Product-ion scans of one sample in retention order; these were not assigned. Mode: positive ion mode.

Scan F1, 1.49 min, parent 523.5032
<pre>
• 224.9191;27
• 225.2724;458
• 242.1153;210
• 268.1370;184
• 280.0843;825
• 281.0526;179
• 282.1463;313
• 299.0638;999
• 299.2187;319
• 304.1136;102
• 461.9908;540
• 463.1765;193
• 470.6780;435
• 504.9865;51
</pre>

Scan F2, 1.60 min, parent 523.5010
<pre>
• 152.1161;346
• 207.1843;737
• 242.1428;152
• 408.9594;666
• 464.0535;228
• 486.8970;999
• 500.5750;87
• 504.5312;30
• 505.5217;998
</pre>

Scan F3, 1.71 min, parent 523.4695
<pre>
• 242.2096;391
• 265.1157;859
• 278.7812;26
• 280.9338;297
• 286.1729;173
• 296.9906;888
• 382.0845;999
• 450.0849;476
• 494.6793;554
• 502.4591;966
• 519.8655;743
</pre>

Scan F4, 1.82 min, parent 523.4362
<pre>
• 151.1037;53
• 242.2358;101
• 252.2091;469
• 267.9907;573
• 280.1782;517
• 300.0225;830
• 353.9888;148
• 356.9909;999
• 494.2098;151
• 495.0536;850
• 504.2719;708
</pre>

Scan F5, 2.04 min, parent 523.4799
<pre>
• 219.2718;329
• 237.0830;136
• 243.1111;75
• 270.2719;822
• 280.1042;31
• 282.1105;611
• 286.0226;318
• 299.1672;215
• 504.2923;999
• 505.3645;130
</pre>

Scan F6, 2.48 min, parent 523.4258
<pre>
• 212.8342;992
• 223.0797;761
• 278.8651;548
• 281.0424;39
• 297.3347;999
• 299.1783;119
• 300.1152;474
• 333.9116;125
• 464.1781;464
• 504.5110;860
</pre>

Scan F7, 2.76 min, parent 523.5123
<pre>
• 242.0375;999
• 266.0842;641
• 266.9178;75
• 268.2364;107
• 280.0794;163
• 286.3297;186
• 298.0530;745
• 313.2106;405
• 339.0212;335
• 354.7708;248
• 370.8875;55
• 478.4890;232
• 485.1458;103
• 504.3048;153
</pre>

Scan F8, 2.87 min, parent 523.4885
<pre>
• 267.1122;85
• 267.8341;560
• 270.0640;999
• 280.2954;199
• 299.0530;783
• 300.0482;160
• 337.9902;495
• 450.8653;328
</pre>

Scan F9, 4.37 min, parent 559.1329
<pre>
• 224.9260;149
• 229.1107;135
• 248.9237;101
• 259.8344;362
• 290.8741;886
• 293.0526;627
• 335.2092;973
• 371.9905;871
• 431.9171;802
• 481.0481;139
• 484.0729;36
• 496.0331;98
• 498.9594;999
• 516.2712;390
• 523.3655;553
• 524.4228;99
• 529.9594;655
• 541.1107;112
</pre>

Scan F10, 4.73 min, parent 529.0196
<pre>
• 173.0522;40
• 183.0587;26
• 185.0499;21
• 187.0188;100
• 190.9534;27
• 200.9881;90
• 219.0325;22
• 228.9726;286
• 229.9938;41
• 246.9610;999
• 247.8829;58
• 264.9256;161
• 265.3341;45
• 265.9617;27
• 492.7518;21
</pre>

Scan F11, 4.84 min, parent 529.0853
<pre>
• 150.0497;42
• 158.0218;100
• 158.8340;44
• 173.0208;41
• 187.0285;275
• 201.0033;123
• 203.0864;75
• 218.9908;71
• 229.0139;369
• 246.9528;999
• 248.0035;172
• 262.9600;53
• 264.7305;173
• 264.9928;122
• 265.2507;110
• 265.9773;52
• 284.7036;75
• 306.9280;51
• 469.1469;61
• 471.1568;51
• 492.3958;122
• 510.1189;38
</pre>

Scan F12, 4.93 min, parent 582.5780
<pre>
• 227.8969;999
• 233.7403;75
• 274.7096;281
• 312.0847;122
• 317.0165;974
• 317.8820;561
• 318.0468;270
• 319.0199;164
• 320.6767;110
• 326.7098;234
• 344.0839;160
• 397.9591;351
• 423.0526;81
• 473.0999;111
• 473.9297;332
• 519.9903;155
• 537.3980;281
• 538.5219;271
• 543.2384;90
• 563.2415;254
• 563.8708;272
• 565.0589;387
</pre>

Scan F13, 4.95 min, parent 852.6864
<pre>
• 380.1550;36
• 398.1213;275
• 399.1905;75
• 400.1540;23
• 706.4424;999
• 706.7653;29
• 707.3779;677
• 707.5747;57
• 708.3992;178
• 709.3388;25
• 852.6899;317
</pre>

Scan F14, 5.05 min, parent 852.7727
<pre>
• 380.1651;87
• 385.8352;47
• 398.1362;416
• 399.1808;153
• 426.0926;81
• 486.8966;50
• 499.8674;90
• 515.2401;83
• 529.0811;87
• 529.4626;133
• 531.0530;53
• 591.8967;45
• 706.4149;999
• 707.4250;764
• 708.3389;265
• 709.3745;121
• 736.0845;89
• 797.8723;54
• 802.0222;47
• 816.3832;49
• 821.8668;52
• 838.6470;110
</pre>

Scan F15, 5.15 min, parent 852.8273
<pre>
• 372.8654;94
• 398.1779;86
• 585.0554;155
• 586.8680;96
• 587.8010;117
• 589.0103;120
• 598.1156;101
• 606.9829;118
• 690.4597;178
• 706.4166;999
• 707.4494;326
• 708.3714;116
• 723.9282;90
• 770.0497;185
• 770.8278;119
• 787.9297;131
• 788.7129;226
• 816.2992;123
• 834.4987;181
• 835.1837;111
• 835.9929;146
• 847.2094;94
</pre>

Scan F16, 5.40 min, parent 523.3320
<pre>
• 183.0526;301
• 206.8337;335
• 240.0605;218
• 241.9280;678
• 243.9903;336
• 244.9266;117
• 256.1158;392
• 272.9277;377
• 281.0843;699
• 282.1462;241
• 296.1756;112
• 300.1469;457
• 366.8641;131
• 391.8291;67
• 450.8979;408
• 462.8347;169
• 478.5559;999
• 503.0518;158
• 504.1155;319
• 504.7095;633
• 505.0601;212
• 507.1157;350
</pre>

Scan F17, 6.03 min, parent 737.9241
<pre>
• 316.8777;40
• 443.9456;999
• 444.9720;229
• 445.9378;394
• 446.9879;79
</pre>

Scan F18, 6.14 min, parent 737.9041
<pre>
• 376.8346;202
• 380.0557;172
• 417.8656;233
• 428.9905;231
• 438.0846;260
• 443.9226;999
• 446.0655;398
• 446.9434;288
• 498.8035;462
• 543.9595;250
• 556.3392;162
• 633.3657;293
• 643.0223;190
• 646.1017;265
• 662.1537;153
• 664.8031;176
• 669.9924;470
• 676.3029;176
• 683.1782;151
• 701.9029;178
• 718.2957;345
• 720.2720;262
</pre>

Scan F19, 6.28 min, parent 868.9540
<pre>
• 287.9791;42
• 343.9494;48
• 355.8972;47
• 411.9607;42
• 413.9593;50
• 446.0021;999
• 446.9604;199
• 517.9478;69
• 546.1583;132
• 547.0977;313
• 548.0729;132
• 727.0844;42
• 759.0865;46
• 759.5223;55
• 781.3698;54
• 788.1469;111
• 792.8354;65
• 831.0579;52
• 832.3583;42
• 834.2554;62
• 849.1200;57
• 851.2217;72
</pre>

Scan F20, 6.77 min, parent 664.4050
<pre>
• 358.0865;62
• 496.9058;93
• 497.9555;83
• 508.9552;100
• 509.9561;46
• 526.9312;166
• 527.9795;96
• 533.9346;45
• 551.1334;54
• 552.1443;55
• 552.9889;65
• 565.0516;54
• 576.9975;135
• 578.1025;84
• 578.9694;71
• 594.9873;229
• 596.0721;999
• 597.0638;359
• 597.9701;79
• 607.2979;132
• 622.6786;41
• 645.2360;40
</pre>

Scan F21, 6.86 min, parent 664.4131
<pre>
• 327.9807;154
• 330.9279;129
• 347.9280;313
• 357.9906;174
• 374.0532;161
• 403.8061;126
• 407.9024;207
• 471.0598;130
• 499.1780;125
• 543.1731;143
• 551.1738;780
• 551.4491;287
• 552.3129;205
• 594.8656;185
• 596.9592;158
• 606.0028;243
• 607.3044;999
• 608.1082;183
• 610.7714;127
• 639.2886;134
• 646.1932;205
• 646.8369;147
</pre>

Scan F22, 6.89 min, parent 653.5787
<pre>
• 273.8525;326
• 341.0219;300
• 348.9724;639
• 354.8037;353
• 459.8658;390
• 493.4905;421
• 513.9296;377
• 525.0532;311
• 531.1314;510
• 537.0844;556
• 567.9906;384
• 570.0912;307
• 573.4291;382
• 590.1154;339
• 590.9908;335
• 607.1012;999
• 608.4278;303
• 611.4282;581
• 616.2103;371
• 633.9907;687
• 634.7421;328
• 635.2481;550
</pre>

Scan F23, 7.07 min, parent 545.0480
<pre>
• 194.0213;286
• 235.0847;999
• 283.9176;244
• 297.9279;429
• 311.1156;741
• 321.9902;510
• 333.9277;405
• 362.9265;263
• 372.8029;378
• 400.9278;381
• 418.9295;735
• 425.1785;689
• 426.9905;365
• 443.1762;231
• 450.7403;434
• 453.1454;165
• 453.4615;190
• 461.0529;248
• 468.0844;307
• 477.9601;823
• 483.9606;609
• 485.9928;609
</pre>

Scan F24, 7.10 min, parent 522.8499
<pre>
• 193.9282;375
• 203.0217;342
• 223.8339;335
• 238.8948;148
• 242.9272;124
• 254.7717;152
• 262.0217;259
• 286.8641;135
• 297.0222;475
• 316.9592;253
• 341.0842;142
• 348.3358;147
• 362.9275;263
• 410.9905;366
• 420.8969;347
• 424.9624;224
• 430.9905;137
• 434.8657;694
• 439.9285;346
• 469.2718;418
• 503.9575;999
• 505.0560;643
</pre>

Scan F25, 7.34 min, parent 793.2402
<pre>
• 333.0161;56
• 334.2285;46
• 334.9897;210
• 335.9902;53
• 349.0547;35
• 479.0284;99
• 481.1008;999
• 482.0549;313
• 482.9916;53
• 495.0687;60
• 497.2093;32
• 630.1170;32
• 672.9936;56
• 728.7465;31
• 747.2090;41
• 756.2451;53
• 773.2091;74
• 774.1417;112
• 774.3858;44
• 775.2324;42
• 775.6302;30
• 776.2248;72
</pre>

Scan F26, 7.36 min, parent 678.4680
<pre>
• 296.8212;128
• 347.9589;151
• 348.8997;161
• 349.9589;138
• 351.1307;177
• 369.0099;313
• 535.0225;130
• 537.3370;132
• 593.2042;173
• 603.0220;140
• 633.1866;285
• 634.1968;170
• 641.1791;163
• 642.1237;999
• 642.3081;451
• 642.8098;202
• 643.2592;583
• 644.1263;172
• 659.0461;169
• 660.1774;600
• 660.7921;157
• 661.2624;186
</pre>

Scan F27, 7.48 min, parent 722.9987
<pre>
• 231.9474;74
• 248.0406;23
• 275.9243;110
• 300.0212;27
• 344.0019;358
• 345.0502;43
• 361.9964;999
• 362.9668;135
</pre>

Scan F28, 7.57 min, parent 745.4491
<pre>
• 249.9594;509
• 314.9208;387
• 356.9282;602
• 383.9264;999
• 384.1016;585
• 388.2092;403
• 421.7095;416
• 436.8989;589
• 438.9442;445
• 465.8376;442
• 513.1501;699
• 538.9361;691
• 570.9170;537
• 661.1279;478
• 686.0061;375
• 687.2112;533
• 700.7741;360
• 710.4285;367
• 726.2240;800
• 727.1729;419
• 728.2589;841
• 729.3342;666
</pre>

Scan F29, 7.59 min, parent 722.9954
<pre>
• 362.0231;196
• 393.8968;130
• 401.0209;999
• 401.2765;200
• 401.9976;223
• 414.8343;160
• 444.0766;144
• 458.9595;128
• 514.7720;119
• 516.6781;170
• 556.8489;136
• 574.9908;135
• 587.9879;113
• 622.1471;136
• 624.0532;131
• 632.9595;188
• 669.0225;113
• 689.3861;204
• 703.4436;152
• 704.2012;173
• 705.1428;746
• 706.1256;220
</pre>

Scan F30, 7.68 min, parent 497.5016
<pre>
• 303.8696;22
• 305.8989;25
• 331.8929;137
• 332.0751;21
• 336.9014;30
• 371.0149;999
• 372.0381;209
• 373.0189;112
• 392.9830;25
• 430.9718;26
• 477.9986;30
• 479.1943;37
</pre>

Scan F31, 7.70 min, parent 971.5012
<pre>
• 370.9812;235
• 445.9317;234
• 479.1591;274
• 480.9917;401
• 483.0814;346
• 497.0547;999
• 497.2335;228
• 498.1134;340
• 513.2393;317
• 650.8036;312
• 664.0858;232
• 721.2079;353
• 721.8974;199
• 741.8656;266
• 783.2405;275
• 887.9299;262
• 909.3362;231
• 934.0829;330
• 934.8685;333
• 936.4227;412
• 953.2014;365
• 954.3810;367
</pre>

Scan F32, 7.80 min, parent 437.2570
<pre>
• 134.9590;82
• 166.9590;51
• 268.8662;30
• 302.9216;999
• 303.8958;161
• 304.9285;31
• 305.1828;76
• 322.8966;50
• 354.8029;46
• 360.8719;43
• 365.0218;62
• 369.9891;25
• 377.0842;38
• 377.9832;159
• 382.8658;34
• 407.0030;152
• 407.8965;47
• 419.1469;137
</pre>

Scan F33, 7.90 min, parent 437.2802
<pre>
• 132.9277;110
• 187.8967;122
• 200.9594;74
• 226.9591;114
• 242.8063;251
• 258.9277;64
• 272.8656;55
• 302.9383;999
• 303.8286;71
• 304.8969;84
• 334.8652;53
• 341.3654;63
• 345.7721;75
• 349.0219;61
• 367.9280;101
• 376.9284;168
• 390.9997;88
• 406.9089;215
• 408.1124;115
• 416.8651;69
• 419.0641;347
• 420.0799;87
</pre>

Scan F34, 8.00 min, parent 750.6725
<pre>
• 235.8657;110
• 326.0530;102
• 326.9599;102
• 335.0742;122
• 335.9449;156
• 406.9969;148
• 436.9193;999
• 437.9798;165
• 439.1802;170
• 458.9283;128
• 489.1472;108
• 651.0530;105
• 669.1371;144
• 687.0842;127
• 704.3308;120
• 714.1860;143
• 714.4021;182
• 715.9285;183
• 722.3455;129
• 731.1046;119
• 732.2194;241
• 733.3993;260
</pre>

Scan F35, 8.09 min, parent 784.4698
<pre>
• 217.9281;365
• 350.9396;499
• 352.9838;263
• 368.8588;408
• 436.9998;532
• 472.7379;499
• 491.9567;294
• 544.9281;247
• 632.1024;417
• 641.7734;341
• 649.0909;276
• 701.2947;212
• 725.0268;249
• 748.3196;290
• 749.3033;240
• 750.3765;334
• 765.0942;999
• 765.6480;212
• 766.1385;719
• 766.3926;458
• 767.0411;414
• 768.3227;279
</pre>

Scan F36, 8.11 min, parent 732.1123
<pre>
• 317.9578;319
• 318.1574;496
• 373.9903;334
• 381.8347;346
• 437.0304;882
• 438.8718;429
• 519.8312;667
• 521.0073;933
• 521.8923;559
• 522.8658;494
• 524.0219;464
• 554.0870;656
• 591.1508;338
• 603.6351;556
• 614.0526;956
• 633.2130;424
• 684.0686;585
• 694.2971;473
• 697.1863;448
• 712.3259;999
• 714.0792;961
• 715.2378;599
</pre>

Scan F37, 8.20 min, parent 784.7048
<pre>
• 423.6780;519
• 436.9588;946
• 505.3035;361
• 560.5296;491
• 613.2094;579
• 615.6161;440
• 641.4282;546
• 678.1161;392
• 680.0842;526
• 680.9591;420
• 692.0530;370
• 699.5853;369
• 721.2517;999
• 738.4366;532
• 742.0233;371
• 744.9604;518
• 761.2180;436
• 766.3997;658
• 766.6575;453
• 767.3597;484
• 768.0225;389
• 768.4979;689
</pre>

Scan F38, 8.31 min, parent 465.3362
<pre>
• 151.0175;220
• 236.9597;637
• 255.0221;916
• 280.1458;149
• 289.8969;500
• 322.9901;422
• 329.6519;999
• 336.9910;420
• 350.8345;500
• 353.8965;278
• 385.8645;190
• 395.8966;331
• 407.0528;311
• 408.8328;171
• 415.9276;288
• 427.0223;349
• 429.3370;235
• 430.9905;583
• 444.9281;327
• 447.0846;776
• 448.0074;772
• 452.9593;288
</pre>

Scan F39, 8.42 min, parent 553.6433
<pre>
• 206.8971;199
• 212.8335;183
• 223.1467;193
• 259.8658;249
• 270.9908;210
• 277.1004;420
• 309.0847;211
• 338.9230;398
• 369.1061;174
• 382.1805;211
• 387.2745;281
• 392.1469;270
• 399.0662;396
• 439.0941;228
• 440.2203;297
• 467.8712;217
• 500.1291;177
• 517.3170;696
• 518.2655;256
• 533.8397;240
• 535.2435;999
• 536.2588;200
</pre>

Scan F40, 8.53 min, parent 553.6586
<pre>
• 167.1150;255
• 176.9597;432
• 181.0208;425
• 191.8640;259
• 207.9592;423
• 216.9901;537
• 263.0844;832
• 268.8026;186
• 270.8644;218
• 348.9594;750
• 398.9904;629
• 401.0558;996
• 412.2403;473
• 418.2118;717
• 470.9274;583
• 492.5537;999
• 497.0830;283
• 499.2415;647
• 517.2408;696
• 533.1780;390
• 534.5863;172
• 536.3967;500
</pre>

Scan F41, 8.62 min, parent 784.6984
<pre>
• 359.7737;328
• 383.8973;314
• 410.9117;622
• 439.8967;348
• 487.0515;550
• 526.9727;334
• 641.3036;822
• 668.7723;318
• 676.1467;316
• 701.9907;410
• 704.0231;692
• 712.6498;430
• 715.1824;999
• 720.1780;489
• 730.2719;525
• 747.0838;322
• 748.4644;481
• 749.1174;350
• 749.3995;358
• 765.1373;756
• 766.3283;638
• 767.3957;560
</pre>

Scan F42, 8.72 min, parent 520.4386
<pre>
• 183.9480;999
• 185.0042;27
• 502.1465;772
• 503.1584;233
• 504.1441;24
</pre>

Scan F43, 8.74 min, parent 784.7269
<pre>
• 318.2103;102
• 319.1493;131
• 482.1165;162
• 489.0263;999
• 490.0262;341
• 490.9594;117
• 491.1820;209
• 613.4908;123
• 619.1099;114
• 629.8661;141
• 634.5843;106
• 671.1495;202
• 701.3682;112
• 720.2410;181
• 722.0532;134
• 722.3871;243
• 729.3455;133
• 765.1357;228
• 766.3111;167
• 767.1323;170
• 767.4158;110
• 768.2707;120
</pre>

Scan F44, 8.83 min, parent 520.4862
<pre>
• 183.9739;999
• 184.9273;82
• 286.7974;62
• 296.7720;82
• 309.0530;59
• 326.8350;48
• 365.9714;44
• 436.2463;51
• 436.9295;660
• 437.9771;128
• 438.9590;87
• 439.8652;47
• 450.8974;58
• 452.8344;42
• 473.1500;63
• 485.0219;68
• 486.2718;54
• 502.1664;786
• 502.8989;83
• 503.2111;258
• 503.9908;87
• 504.1870;62
</pre>

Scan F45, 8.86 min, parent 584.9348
<pre>
• 191.8224;155
• 259.8766;178
• 291.0444;433
• 293.0669;999
• 293.9667;143
• 314.9920;139
• 319.1468;146
• 336.9595;145
• 409.0542;182
• 429.2095;138
• 444.9016;132
• 453.0230;209
• 465.1469;178
• 473.0811;160
• 478.2724;175
• 487.1430;195
• 529.9592;121
• 532.2262;147
• 549.2999;268
• 565.2813;318
• 565.4952;226
• 567.2473;386
</pre>

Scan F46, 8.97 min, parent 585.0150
<pre>
• 275.0445;101
• 293.0668;999
• 293.9753;90
• 315.8707;42
• 334.9308;54
• 377.0841;45
• 392.1393;48
• 400.9910;38
• 411.1728;41
• 415.1375;140
• 437.2089;92
• 441.1051;46
• 453.1598;52
• 464.0861;44
• 473.2173;73
• 495.1858;42
• 531.2676;89
• 549.2804;65
• 565.2387;47
• 566.5644;55
• 567.2856;442
• 568.2878;131
</pre>

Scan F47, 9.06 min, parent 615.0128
<pre>
• 212.8073;22
• 275.8994;24
• 306.0841;21
• 315.0721;25
• 315.9828;57
• 316.9682;101
• 318.0502;363
• 319.0486;999
• 320.0944;193
• 331.9165;31
• 334.7916;23
• 347.0216;94
• 349.8984;20
• 375.8350;22
• 470.8659;24
• 487.9596;29
• 534.1099;32
• 580.3257;90
• 597.1107;30
• 597.3908;69
• 598.1823;87
• 598.4113;57
</pre>

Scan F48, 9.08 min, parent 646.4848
<pre>
• 220.8657;221
• 263.8656;167
• 315.1470;156
• 318.9565;202
• 333.9269;282
• 334.9219;167
• 337.9593;181
• 341.9907;149
• 348.8736;325
• 350.9791;164
• 352.9102;208
• 507.3968;201
• 518.9906;291
• 565.0209;248
• 565.3014;303
• 578.1797;215
• 580.1162;147
• 626.7360;173
• 627.2266;736
• 628.1978;999
• 629.0743;183
• 630.1282;328
</pre>

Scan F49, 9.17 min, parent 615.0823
<pre>
• 256.8969;46
• 293.1156;50
• 314.9497;252
• 315.9972;122
• 316.9560;232
• 318.0676;999
• 319.0680;864
• 319.9956;160
• 320.1243;71
• 338.0226;53
• 339.9603;52
• 347.9114;47
• 426.3307;52
• 517.0845;48
• 526.9637;52
• 546.1183;85
• 557.0862;66
• 580.1963;68
• 595.4834;53
• 595.9730;172
• 597.2516;192
• 598.0702;59
</pre>

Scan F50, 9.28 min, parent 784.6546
<pre>
• 328.0530;563
• 341.0218;468
• 346.9905;497
• 417.0668;714
• 475.2092;530
• 489.1468;489
• 498.0530;670
• 522.2606;973
• 524.8357;549
• 525.4595;475
• 594.0535;843
• 645.1586;553
• 675.8350;782
• 680.7716;485
• 684.8971;746
• 696.7535;566
• 713.2720;538
• 722.1360;495
• 725.2420;999
• 765.2892;870
• 767.3678;522
• 768.1516;999
</pre>

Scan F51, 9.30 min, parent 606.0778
<pre>
• 298.0221;49
• 299.1157;48
• 315.0352;999
• 329.9914;46
• 345.9288;44
• 378.9811;121
• 405.0262;753
• 405.8882;43
• 407.0852;42
• 461.0531;45
• 517.1138;38
• 519.9751;46
• 524.2996;57
• 527.7734;50
• 536.9906;44
• 559.9913;111
• 573.2794;50
• 574.1825;41
• 580.9904;43
• 586.2743;75
• 587.1204;41
• 588.0842;40
</pre>

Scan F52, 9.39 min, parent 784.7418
<pre>
• 255.9909;367
• 279.9277;401
• 295.9597;683
• 298.0845;372
• 344.0219;727
• 364.0885;419
• 399.8968;432
• 415.1780;499
• 488.9498;583
• 500.8626;432
• 529.0217;427
• 622.8057;607
• 626.0529;437
• 639.0218;700
• 641.1780;390
• 687.0842;550
• 692.2096;410
• 704.0216;823
• 738.1167;409
• 748.0535;452
• 765.3298;999
• 768.5466;492
</pre>

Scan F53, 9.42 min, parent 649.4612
<pre>
• 298.2095;203
• 357.3657;233
• 364.0546;330
• 366.9593;258
• 377.1213;206
• 403.0423;249
• 432.0844;233
• 448.9954;999
• 450.0224;691
• 477.8342;252
• 515.1782;192
• 561.3187;277
• 564.0865;190
• 567.2151;389
• 579.9945;246
• 608.1652;285
• 612.0217;210
• 614.1799;350
• 616.4597;242
• 630.1795;230
• 631.3179;659
• 632.1894;551
</pre>

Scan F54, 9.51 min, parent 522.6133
<pre>
• 184.0676;718
• 270.1154;194
• 304.0532;201
• 329.3085;98
• 329.9608;999
• 330.9183;88
• 338.9279;115
• 357.6779;83
• 358.0536;226
• 358.8247;234
• 359.8342;133
• 364.0532;114
• 390.9934;74
• 400.8970;180
• 436.9906;158
• 437.7621;145
• 438.9631;373
• 461.2110;124
• 491.0230;120
• 504.1770;467
• 505.1247;368
• 506.3691;137
</pre>

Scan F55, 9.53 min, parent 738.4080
<pre>
• 259.1811;331
• 276.1362;321
• 277.1675;131
• 419.8037;65
• 424.3033;77
• 440.0845;123
• 452.9893;132
• 558.4447;999
• 559.3929;237
• 560.3784;256
• 561.4529;120
• 576.3921;333
• 576.8843;65
• 577.4983;76
• 649.3694;96
• 651.3085;80
• 655.1298;151
• 656.7736;118
• 657.2747;72
• 682.1781;74
• 719.2051;86
• 721.3419;75
</pre>

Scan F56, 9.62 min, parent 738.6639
<pre>
• 259.1367;134
• 276.0742;510
• 277.0822;108
• 301.1525;140
• 319.1086;99
• 443.9446;107
• 445.0133;92
• 461.2408;110
• 558.4491;999
• 559.4536;242
• 559.6193;126
• 560.5483;266
• 561.4585;81
• 576.5169;517
• 577.4161;89
• 657.1970;168
• 669.1314;124
• 703.5467;92
• 719.3782;125
• 719.6805;87
• 721.3807;106
• 722.3465;82
</pre>

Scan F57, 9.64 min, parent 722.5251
<pre>
• 346.9907;192
• 362.8655;153
• 371.0045;252
• 431.2094;123
• 433.0530;271
• 470.7195;147
• 506.1467;140
• 521.2634;138
• 586.1206;120
• 589.2471;128
• 598.0569;117
• 599.0530;130
• 649.3345;263
• 654.1252;553
• 654.3459;117
• 655.0887;215
• 667.4904;158
• 676.7770;163
• 690.4904;123
• 703.2507;324
• 704.3435;936
• 705.2928;999
</pre>

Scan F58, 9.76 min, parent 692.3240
<pre>
• 301.8464;46
• 363.9561;57
• 427.0328;67
• 521.1475;134
• 522.1133;44
• 538.0551;87
• 542.1234;79
• 543.0876;54
• 550.4167;45
• 556.0801;679
• 557.0587;253
• 578.0670;73
• 579.1461;44
• 589.2084;601
• 590.2209;278
• 607.0767;47
• 617.9290;62
• 623.0297;71
• 623.8431;281
• 624.1641;999
• 625.1567;162
• 674.0964;44
</pre>

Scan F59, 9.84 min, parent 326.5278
<pre>
• 186.0829;999
• 187.0433;299
</pre>

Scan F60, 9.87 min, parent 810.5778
<pre>
• 291.0726;156
• 334.7142;148
• 358.9109;273
• 496.9040;111
• 541.1058;135
• 625.2724;119
• 706.2752;176
• 714.3037;137
• 743.4323;152
• 746.1734;111
• 749.3084;153
• 761.1621;121
• 763.4837;173
• 767.9902;106
• 776.1782;161
• 789.4067;141
• 791.2748;216
• 791.5766;127
• 793.3982;999
• 793.5817;127
• 794.4356;624
• 795.3702;150
</pre>

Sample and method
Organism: Fungi
Mass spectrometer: amaZon X
Preparation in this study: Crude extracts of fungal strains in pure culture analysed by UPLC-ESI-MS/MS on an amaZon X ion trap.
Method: UPLC-ESI-MS/MS, amaZon X
Setting: root endosphere isolate
Material: crude extract of pure fungal culture
Study: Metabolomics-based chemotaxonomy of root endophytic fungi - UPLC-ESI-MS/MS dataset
